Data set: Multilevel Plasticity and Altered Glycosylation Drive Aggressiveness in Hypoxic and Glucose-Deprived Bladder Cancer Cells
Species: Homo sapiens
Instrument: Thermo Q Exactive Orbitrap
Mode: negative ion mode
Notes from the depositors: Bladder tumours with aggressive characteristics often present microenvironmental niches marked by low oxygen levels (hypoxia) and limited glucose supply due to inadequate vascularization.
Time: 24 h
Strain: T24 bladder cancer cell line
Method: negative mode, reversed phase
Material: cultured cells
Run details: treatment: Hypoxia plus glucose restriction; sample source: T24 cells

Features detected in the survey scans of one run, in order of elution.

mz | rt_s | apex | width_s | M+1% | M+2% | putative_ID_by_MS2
174.9558 | 504 | 8.8e6 | 24 | - | - |
186.8639 | 507 | 1.2e6 | 51 | - | - |
146.9653 | 508 | 8.3e6 | 204 | - | - |
209.9491 | 522 | 7.1e5 | 48 | - | - |
182.9884 | 526 | 1.3e7 | 133 | - | - |
130.9914 | 526 | 5.6e6 | 123 | - | - |
228.9944 | 526 | 2.6e6 | 181 | 5 | - |
165.0404 | 527 | 1.0e7 | 5 | 4 | 6 |
199.1703 | 527 | 1.6e6 | 5 | 11 | - |
166.0400 | 527 | 1.0e6 | 5 | - | - |
776.5479 | 527 | 1.0e6 | 154 | 47 | 22 |
804.5792 | 528 | 9.4e5 | 142 | - | - |
250.1455 | 538 | 4.8e6 | 7 | 15 | - |
480.3112 | 545 | 1.6e6 | 7 | 26 | - |
146.0102 | 547 | 1.6e6 | 265 | - | - |
568.3640 | 553 | 1.1e6 | 7 | 30 | 5 |
167.8363 | 557 | 9.7e5 | 83 | - | - |
169.8337 | 558 | 1.3e6 | 60 | - | - |
197.8079 | 569 | 2.3e6 | 30 | - | - |
195.8109 | 569 | 1.9e6 | 30 | - | - |
199.8049 | 569 | 1.1e6 | 30 | - | - |
146.0102 | 576 | 1.9e6 | 23 | - | - |
182.9884 | 583 | 1.1e7 | 61 | - | - |
146.0102 | 583 | 2.2e6 | 8 | - | - |
144.9912 | 583 | 8.1e5 | 109 | - | - |
135.8940 | 583 | 6.9e5 | 24 | - | - |
301.2182 | 584 | 4.1e6 | 5 | 22 | - |
576.3345 | 589 | 6.8e5 | 8 | 31 | - |
146.0102 | 591 | 2.4e6 | 5 | - | - |
136.8910 | 593 | 2.5e6 | 24 | - | - |
132.8671 | 593 | 1.4e6 | 39 | - | - |
239.0601 | 596 | 9.4e6 | 5 | - | - |
223.0285 | 596 | 2.3e6 | 5 | - | - |
240.0594 | 596 | 1.2e6 | 5 | - | - |
241.0570 | 596 | 9.8e5 | 5 | - | - |
132.8671 | 597 | 1.5e6 | 34 | - | - |
271.2287 | 597 | 1.1e6 | 8 | 16 | - | C16H31O3-
227.2019 | 599 | 1.7e6 | 5 | 13 | - |
327.2339 | 607 | 1.1e7 | 5 | 25 | 3 |
146.0102 | 612 | 3.5e6 | 22 | - | - |
